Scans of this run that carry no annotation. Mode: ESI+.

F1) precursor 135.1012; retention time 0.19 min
73.0670:999 89.0599:156 93.0394:49 98.9760:76 135.1044:207

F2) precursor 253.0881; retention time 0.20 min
59.0634:407 88.9378:17 116.9684:363 134.9778:23 152.9890:22 195.0356:999 217.0174:18 237.0830:55 253.0889:68

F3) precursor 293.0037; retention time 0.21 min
146.8731:999 148.8891:862 172.9181:33 195.0402:139 232.9803:595 250.9922:392 269.0030:348 274.9732:207 293.0024:256

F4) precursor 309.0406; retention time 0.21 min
59.0562:18 146.8730:804 148.8865:506 149.0254:113 166.8939:119 195.0372:97 208.1157:133 210.1695:100 250.9974:506 253.0909:73 269.0041:999 287.0271:156 292.9831:118 292.9976:355 293.2029:118

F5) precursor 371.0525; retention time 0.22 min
59.0616:97 116.9689:140 134.9769:50 146.8791:39 152.9912:48 161.0289:20 166.9012:20 182.8420:26 184.8552:58 190.8794:16 192.8981:24 195.0359:999 250.9952:53 268.9548:92 268.9703:19 269.0022:88 287.0091:20 287.0226:22 309.1613:27 311.0071:153 329.0071:248 371.0550:636

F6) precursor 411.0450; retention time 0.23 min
195.0352:999 217.0168:194 310.9941:10 329.0080:27 371.0538:226 389.0634:57 389.2238:14

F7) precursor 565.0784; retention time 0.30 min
161.0284:11 184.8564:10 195.0352:326 268.9509:35 295.0030:12 310.9966:57 329.0060:150 353.0445:31 369.8948:15 371.0174:11 371.0540:999 371.6980:14 548.3419:10 565.0834:75

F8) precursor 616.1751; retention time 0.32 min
155.0697:8 195.0359:71 217.1055:15 252.9473:6 268.9480:15 310.9981:22 325.0653:14 329.0075:63 353.0391:12 369.8885:5 371.0544:385 479.0854:7 487.8614:9 497.1462:5 498.1464:31 533.9273:10 543.1415:7 557.1616:180 565.0785:29 565.2587:7 614.2433:10 616.1767:999

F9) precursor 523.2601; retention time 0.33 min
145.0491:54 155.0703:639 170.0927:79 173.0808:622 199.0942:66 217.1076:999 234.1333:43 235.1151:43 241.1283:170 261.1374:149 283.1073:62 327.1456:71 345.1552:121 354.1445:46 371.1746:57 389.1806:204 433.2030:714 451.2184:52 477.2351:287 479.2469:105 488.2679:52 505.2056:61

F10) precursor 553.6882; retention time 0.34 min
155.0703:146 170.0923:253 173.0812:230 178.0957:71 180.1123:231 196.0717:193 217.1067:385 224.1032:218 241.1293:596 261.1331:91 267.1091:87 338.0603:72 345.1591:79 389.1825:136 433.2050:363 477.2382:117 512.1351:93 523.1826:104 523.2284:999 531.7004:163 539.2625:110 553.6874:757

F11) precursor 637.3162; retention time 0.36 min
59.0629:37 155.0690:41 173.0821:50 217.1062:48 251.0367:53 261.1327:25 306.9919:18 376.0545:16 389.1812:20 390.2030:16 398.0355:40 413.9993:107 433.2094:35 523.0429:54 523.2585:30 531.6924:16 539.0116:19 544.6851:16 553.6864:368 601.1518:20 608.3817:31 637.3193:999

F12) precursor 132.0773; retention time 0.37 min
58.0552:24 69.0467:21 72.0570:42 86.0725:41 87.0565:156 87.0798:50 90.0564:854 114.0667:105 115.0504:57 132.0774:999

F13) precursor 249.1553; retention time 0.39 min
112.8954:38 114.8929:99 116.8902:33 118.0829:11 150.1015:11 150.9768:23 153.0643:74 166.9501:255 168.1148:28 170.0923:157 180.1121:28 194.0877:18 197.1389:54 204.1221:38 212.1009:29 223.1123:15 224.1029:60 229.1545:231 241.1299:999 241.1603:51

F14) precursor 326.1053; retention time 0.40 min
112.8970:138 114.8910:92 151.9525:48 166.9511:61 184.0767:35 185.9591:53 185.9691:35 192.0140:142 204.1227:25 207.9872:128 224.0922:58 224.1002:52 229.1476:59 229.1630:26 241.1294:648 241.1559:27 244.0741:40 249.0917:61 262.7541:136 262.9265:70 263.1112:999 265.9471:106

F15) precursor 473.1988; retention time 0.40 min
112.8959:310 136.9402:128 201.9333:23 210.8727:58 217.1042:29 218.9421:78 234.9171:52 241.1288:44 262.7596:28 263.1133:75 276.9028:52 292.8759:999 300.9469:25 301.0696:26 308.8483:89 316.9204:110 317.0415:138 336.6865:26 374.8788:46 433.2072:37 468.1888:24 468.2505:36

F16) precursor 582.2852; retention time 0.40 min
201.9340:40 210.8711:49 218.9406:85 234.9181:57 241.1289:34 260.7610:35 262.7617:40 263.1106:46 276.9032:49 288.8016:34 292.8755:989 308.8535:110 310.8430:58 310.8563:36 316.9195:105 317.0400:137 433.2013:55 472.8542:256 473.0295:51 473.1619:999 473.2210:33 484.5537:42

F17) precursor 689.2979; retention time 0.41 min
218.9451:76 262.7608:56 276.9000:59 292.8750:830 308.8504:94 310.8465:73 312.8444:69 316.9216:124 317.0403:126 332.8966:60 334.8926:64 336.6877:66 472.8582:159 472.9713:80 473.0352:97 473.1643:999 483.9377:66 484.7540:68 490.8311:78 581.9055:74 582.2605:533 590.8080:80

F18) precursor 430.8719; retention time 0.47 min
136.9398:477 176.8733:17 218.9422:53 220.9418:54 234.9165:999 236.9173:52 316.9218:43 317.0404:21 318.9173:153 319.0388:39 331.8530:13 332.8943:699 334.8929:22 416.8929:49 417.1649:15 417.1938:13 430.8713:76

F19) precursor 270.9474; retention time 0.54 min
55.0560:16 57.0370:49 59.0616:116 172.9172:255 193.1585:90 196.8717:91 270.9476:999

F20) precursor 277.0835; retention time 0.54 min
112.8937:91 112.9025:82 142.1594:145 143.1612:197 172.9005:41 212.8497:45 229.1777:70 229.1958:117 270.9490:999 271.0552:51 271.0952:77 271.2456:51 277.0826:653

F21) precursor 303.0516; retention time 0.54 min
138.9408:43 143.1573:35 149.1314:27 160.8988:37 161.0956:37 183.1197:30 184.2030:40 211.1686:32 217.0146:43 218.9431:54 221.0352:44 270.9490:251 271.0998:36 277.0060:215 277.0842:475 277.1013:181 277.1261:37 277.1480:31 277.1681:110 277.2715:141 277.2873:31 303.0515:999

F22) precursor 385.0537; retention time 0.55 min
136.9397:202 158.9218:59 212.8502:51 270.9481:53 277.0896:123 277.2725:26 287.0762:37 295.1153:40 303.0503:521 303.1292:38 325.0338:233 337.2269:21 348.7758:29 353.1071:22 354.0937:29 354.1353:99 354.1711:71 354.2043:999 354.2473:65 354.2953:34 354.3089:18 385.0553:685

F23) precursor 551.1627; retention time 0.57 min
155.0697:115 173.0816:49 199.0962:24 217.1066:77 303.0512:27 325.0380:54 345.1497:15 349.1187:16 387.1835:21 389.1822:69 433.2077:895 443.8207:21 445.1958:21 445.2340:999 447.1219:27 450.1357:70 450.1810:75 450.2355:358 450.2869:57 450.3321:14 452.9209:47 551.1678:97

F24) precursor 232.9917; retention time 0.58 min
55.0554:9 147.1164:33 149.1313:7 151.1500:22 165.1653:31 175.1485:385 187.1104:16 193.1589:169 193.1760:25 210.1867:17 211.1742:145 228.1943:496 228.2346:27 232.9910:999

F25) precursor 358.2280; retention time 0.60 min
137.0455:74 194.0953:9 228.2028:8 232.9940:9 233.0701:8 237.1368:11 256.9689:10 265.0573:7 266.1524:25 274.9744:12 326.2077:121 327.1731:6 342.1953:111 343.2014:28 349.0539:54 349.1930:15 349.2221:10 358.2271:999

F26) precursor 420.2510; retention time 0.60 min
267.1227:139 274.9747:24 281.1044:28 283.1198:25 292.9937:36 326.2027:27 342.1921:168 342.2284:41 343.2031:47 349.0593:37 349.2040:32 358.1934:28 358.2292:999 387.1495:25 387.1808:872 387.2216:36 404.0561:38 404.2014:137 404.2303:42 404.2627:25 404.2782:78 420.2517:539

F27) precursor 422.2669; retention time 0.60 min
195.0364:100 265.1047:46 267.1216:119 278.9555:18 281.0979:36 283.1162:110 326.2043:67 340.1601:26 342.1677:20 342.1968:109 342.2145:20 343.2068:20 358.2296:906 369.1747:41 385.1560:21 387.1801:943 404.2049:107 404.2370:28 404.2751:55 420.2122:25 420.2521:718 422.2655:999

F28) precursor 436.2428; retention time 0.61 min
195.0343:101 267.1245:120 283.1134:35 283.1346:23 312.9985:24 314.9969:33 337.9290:17 342.1953:146 343.2042:26 358.2287:611 385.1700:27 387.1806:550 404.1894:19 404.2092:19 420.2065:28 420.2516:412 420.2796:24 422.1197:19 422.1530:28 422.1918:102 422.2630:999 436.2447:290

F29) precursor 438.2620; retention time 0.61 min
195.0339:101 239.1481:166 244.2277:238 267.1189:106 313.0048:54 342.1912:119 358.1975:79 358.2264:634 387.1773:553 403.1776:107 404.2240:46 404.2748:115 420.2584:586 422.2008:94 422.2333:101 422.2671:999 422.3328:47 436.1629:63 436.2214:95 436.2520:450 436.3220:79 438.2600:409

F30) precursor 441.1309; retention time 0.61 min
59.0625:156 239.1493:49 244.2255:340 300.9668:73 342.1963:58 358.2288:597 387.1857:542 420.2537:390 420.2855:107 422.2312:65 422.2619:999 436.1644:175 436.1821:66 436.2474:504 436.3125:66 438.1197:66 438.1923:959 438.2243:290 438.2643:709 438.3037:213 438.3427:88 441.1313:879

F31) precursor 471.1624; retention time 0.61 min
244.2270:120 358.2243:173 387.1782:102 420.2480:121 422.2288:38 422.2743:222 436.2430:47 436.3279:34 438.1949:212 438.2138:58 438.2496:63 438.2726:139 438.3300:119 438.3899:34 440.9336:34 441.1281:325 441.1968:214 441.2876:68 441.3024:34 441.3394:68 453.3746:35 471.1630:999

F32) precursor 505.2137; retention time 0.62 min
170.0491:95 184.1545:124 195.0396:71 201.1848:123 319.1438:107 319.1533:55 336.1683:191 353.1915:159 358.2257:126 387.1794:95 420.2568:58 422.2691:272 429.0408:83 429.0594:55 436.2458:139 438.2004:215 438.2564:147 441.1303:302 441.2817:84 471.1593:999 471.2317:87 505.2098:677

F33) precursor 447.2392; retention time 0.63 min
59.0636:295 60.0663:59 136.9300:23 137.0480:14 195.0362:49 195.0516:15 253.0872:35 272.9681:90 282.9478:13 290.9795:65 345.0161:56 363.0279:18 364.9758:33 387.0006:59 387.0660:23 389.2016:15 389.2628:12 405.0114:144 405.0805:26 405.1628:17 411.2897:19 447.2374:999

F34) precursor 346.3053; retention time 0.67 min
59.0629:305 161.0284:15 161.0334:39 161.0652:33 174.9920:16 182.0164:12 184.0435:35 184.0825:57 200.9739:14 203.1125:46 221.0814:21 226.0113:46 226.2174:114 244.0234:48 244.2261:999 254.2463:26 261.0262:21 262.0329:48 304.0759:25 305.1243:14 329.0062:33 346.3084:192

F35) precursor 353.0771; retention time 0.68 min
59.0632:25 220.0231:39 226.2180:76 227.1218:26 232.9802:60 244.0222:61 244.2271:799 250.9984:62 254.2620:42 261.0301:49 262.0300:182 264.1719:33 270.9528:33 293.0046:71 302.0276:38 304.0790:81 311.0267:31 346.1862:43 346.2286:32 346.2505:59 346.3096:191 353.0794:999

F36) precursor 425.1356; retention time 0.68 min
59.0628:14 195.0353:11 235.1234:9 244.2307:20 251.1551:9 281.1404:25 295.1180:12 304.0830:13 346.2447:11 346.3109:16 353.0771:73 353.1116:16 356.2121:150 372.1677:12 372.2445:803 372.7793:11 383.0734:11 397.2003:26 415.2113:473 415.2837:20 415.3134:23 425.1353:999

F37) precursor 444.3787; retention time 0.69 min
59.0630:51 195.0311:18 281.1361:76 356.2129:55 360.9807:38 372.2466:110 377.0263:26 383.9933:21 387.1740:29 395.0301:32 402.2015:21 415.2107:999 425.1395:288 425.2758:33 427.3004:38 432.1730:22 432.1938:22 432.2416:141 432.3363:41 436.1812:22 437.1929:731 444.3737:133

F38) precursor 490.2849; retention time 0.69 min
281.1401:10 326.1433:10 341.1632:17 372.2445:40 395.0509:8 415.2125:201 415.2425:24 425.1370:77 430.2059:10 432.2339:41 432.2776:9 432.3085:15 436.8649:13 436.9416:12 437.1901:169 444.0646:12 444.2450:29 444.3423:28 444.3763:47 446.2229:27 448.1810:32 490.2848:999

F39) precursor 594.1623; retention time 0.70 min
341.1659:14 372.2406:29 400.1659:11 415.2131:107 425.1343:46 425.1519:22 432.2366:36 437.1934:89 444.1835:19 444.2603:11 446.2233:77 490.2238:35 490.2853:999 497.2827:16 514.1955:49 514.3212:93 577.1348:147 594.1619:96

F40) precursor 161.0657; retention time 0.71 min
82.9988:143 101.0085:625 111.0027:124 125.0259:132 149.0250:863 149.0593:999 161.0660:631

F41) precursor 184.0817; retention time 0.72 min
59.0640:11 82.9988:418 84.0004:12 84.0946:14 101.0086:999 101.1083:28 111.0043:491 119.0184:212 124.0244:347 125.0272:16 137.0315:10 139.0127:14 142.0348:168 143.0259:71 143.0546:252 160.0428:13 161.0282:40 161.0653:338 179.0426:21 179.0743:27 184.0812:83

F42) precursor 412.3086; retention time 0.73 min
59.0639:74 149.0594:965 161.0580:75 184.0856:72 187.1078:53 217.0165:75 218.0216:49 219.0186:65 232.9908:277 242.2474:51 254.9728:114 255.2037:84 269.0040:76 275.0024:73 285.0036:45 291.9858:49 315.1985:309 315.2799:133 318.9252:47 394.9297:105 395.2939:105 412.3051:999

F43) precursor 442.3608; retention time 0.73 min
59.0637:400 137.1326:29 217.0137:37 242.1935:52 254.9786:40 275.0002:28 315.0000:36 315.1976:181 315.2479:36 315.2980:36 318.9252:72 380.3123:39 384.2259:39 394.9258:30 395.3014:60 395.3358:67 412.1526:41 412.1812:51 412.2441:37 412.2816:24 412.3103:659 442.3662:999

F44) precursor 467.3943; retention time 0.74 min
59.0638:97 157.0916:35 195.0353:103 375.8976:34 384.2163:34 395.0383:113 409.3452:117 412.3033:94 412.3326:35 415.2116:496 415.2373:52 442.2122:36 442.2622:51 442.3000:58 442.3532:308 442.3784:97 458.8102:30 460.2253:30 460.2690:999 460.3080:82 460.3709:77 467.3956:284

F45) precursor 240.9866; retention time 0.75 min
67.0399:13 71.9520:27 96.0666:17 98.9752:208 109.0756:49 138.9642:13 140.0008:103 152.9863:15 153.0655:24 156.9742:13 158.9951:29 159.0328:19 168.1129:12 170.0904:43 177.0062:18 177.0430:13 180.9751:26 195.0351:999 197.1401:13 200.0642:14 224.1016:14 240.9840:51

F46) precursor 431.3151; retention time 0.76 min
75.0007:48 98.9845:557 110.9735:32 172.9789:31 195.0346:154 208.9522:995 210.9490:258 237.0818:140 241.1263:37 256.9916:73 271.2251:29 288.2893:999 318.9221:640 320.9173:526 386.3210:28 389.0317:29 395.2949:54 413.3023:27 428.8909:602 429.2092:30 429.2676:41 431.3139:266

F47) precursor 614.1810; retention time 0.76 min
195.0337:22 208.9528:95 210.9493:33 237.0814:22 256.9880:15 275.0042:16 288.2901:107 318.9211:67 320.9188:92 395.3035:13 413.3028:12 428.8920:64 429.2424:9 430.8879:171 431.1108:9 431.1776:7 431.2868:10 431.3126:54 496.1552:15 512.8800:14 555.1668:139 614.1816:999

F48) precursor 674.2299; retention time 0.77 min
498.1501:60 555.1667:14 557.1628:311 614.1804:229 616.1766:999 674.2253:84

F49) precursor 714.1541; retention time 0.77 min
498.1511:30 537.1179:42 555.1637:26 557.1640:158 610.1417:207 614.1807:448 616.1762:999 627.1002:15 628.1563:14 642.1340:21 654.1303:443 672.1425:845 672.8723:13 674.1379:18 674.2272:122 714.1508:680

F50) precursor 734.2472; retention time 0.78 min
537.1151:24 557.1605:34 610.1428:154 614.1784:71 616.1750:999 638.1542:16 641.1067:12 642.1277:31 654.1346:54 656.1665:18 672.1381:955 674.1725:23 674.2245:126 676.2316:21 714.1542:451 734.2574:37

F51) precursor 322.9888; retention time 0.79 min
59.0646:65 98.9740:44 98.9834:71 137.0549:110 180.1123:198 180.9754:168 193.0617:186 195.0362:37 215.1826:59 222.1093:60 238.9872:41 240.1640:42 240.9830:908 250.1085:106 256.9731:115 258.9980:999 262.9606:152 265.1611:87 274.9768:67 277.0070:620 277.0379:89 280.9656:90

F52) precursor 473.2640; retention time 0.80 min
59.0626:250 195.0361:17 208.9522:128 210.9498:187 212.9492:32 277.0058:14 318.9172:34 318.9331:13 320.9185:301 322.9166:254 431.0515:16 431.5174:31 432.8852:999 433.2033:17 473.2645:530

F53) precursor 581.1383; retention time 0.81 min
87.0445:26 195.0376:63 208.9552:50 210.9528:95 219.1149:20 279.0937:17 279.1311:49 320.9188:251 322.9148:229 352.9460:15 431.0463:39 432.8880:824 472.8385:63 473.1119:18 473.1496:18 473.1811:35 473.2663:999 473.3299:143 520.9620:18 521.1235:56 539.1216:31 581.1375:788

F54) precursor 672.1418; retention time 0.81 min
208.9541:32 318.9231:51 320.9215:154 322.9174:121 412.9693:35 432.8861:468 473.2627:530 473.3172:67 473.3423:63 521.1202:51 539.1208:38 581.1414:999 581.2485:23 581.3008:49 581.3478:35 581.4534:39 610.1447:92 612.1476:48 614.1830:413 617.1843:83 654.1313:250 672.1403:564

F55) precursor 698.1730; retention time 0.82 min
432.8821:31 473.2649:45 498.1487:23 521.1401:155 537.1166:13 579.1467:32 581.1415:70 594.1669:134 610.1439:35 612.1754:43 614.1822:94 617.1840:17 626.1591:39 638.1557:541 654.1113:13 656.1678:999 672.1402:204 672.2194:30 672.3248:11 674.1674:72 698.1780:605

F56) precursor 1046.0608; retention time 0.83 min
521.1381:43 557.1621:12 594.1714:32 612.1763:15 614.1838:73 616.1776:999 617.1810:26 618.1816:42 626.1592:13 638.1562:30 656.1692:323 672.1432:27 674.1696:23 698.1800:131 1046.0640:267

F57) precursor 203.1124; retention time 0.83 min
82.9977:454 101.0086:926 102.0056:131 111.0040:702 119.0154:267 125.0236:64 143.0187:580 143.0543:999 161.0303:219 161.0663:629 161.9803:403 162.0620:330 173.1063:76 179.9940:155 203.1139:185

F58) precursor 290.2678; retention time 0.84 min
88.0770:23 142.0810:15 145.1047:13 156.0994:11 161.0942:17 161.1339:32 175.1515:26 185.1418:14 188.1229:12 203.1431:270 219.1740:999 242.2477:96 264.2313:67 264.2672:14 290.2697:417

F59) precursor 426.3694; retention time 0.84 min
59.0624:466 203.1407:114 219.1741:577 242.2507:196 264.1581:16 264.2340:82 290.2681:427 290.2972:99 311.2257:98 312.2020:36 314.1249:13 317.2795:113 350.3005:19 352.2993:85 370.2953:999 426.3681:421

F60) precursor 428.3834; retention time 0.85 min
59.0642:608 136.0609:82 208.9524:64 219.1754:296 242.2516:83 272.9661:177 284.0356:60 290.2693:752 340.1526:66 367.9093:68 370.1340:69 370.2399:69 370.2986:999 387.0111:79 405.0146:117 426.1436:74 426.2062:55 426.2150:92 426.2901:226 426.3116:120 426.3708:616 428.3842:453

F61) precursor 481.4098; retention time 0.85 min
59.0641:591 208.9595:284 219.1741:447 239.1530:223 242.2501:184 290.2780:447 290.9735:134 338.9738:145 350.3124:147 370.2962:999 405.0045:185 423.3484:162 426.2921:108 426.3744:712 428.2832:271 428.3802:477 428.3975:159 428.8925:163 464.2726:509 464.3470:327 464.3592:283 481.4120:991

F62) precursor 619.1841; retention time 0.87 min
286.9123:9 428.3802:16 464.3389:8 481.3976:8 481.4306:7 490.9872:9 499.1548:7 501.1631:16 514.8693:9 514.8834:21 532.8866:105 551.2667:258 551.3209:8 551.3591:22 551.4059:11 558.1625:8 559.1648:33 560.1680:98 574.9244:15 574.9406:8 575.2342:12 619.1810:999

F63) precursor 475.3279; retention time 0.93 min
137.0609:23 145.0687:24 161.0955:334 165.0541:170 175.1121:63 179.1055:147 203.1062:295 217.0185:17 217.1603:16 219.1422:25 221.1177:999 230.2493:201 256.9645:23 259.1637:19 277.1807:189 294.2063:275 294.2432:19 307.1122:16 363.1814:20 414.9538:19 419.2331:24 475.3289:210

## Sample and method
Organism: Rattus norvegicus
Preparation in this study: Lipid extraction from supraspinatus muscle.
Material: supraspinatus muscle
Setting: right shoulder
Time: 10 days after surgery
Health: rotator cuff tear
Project: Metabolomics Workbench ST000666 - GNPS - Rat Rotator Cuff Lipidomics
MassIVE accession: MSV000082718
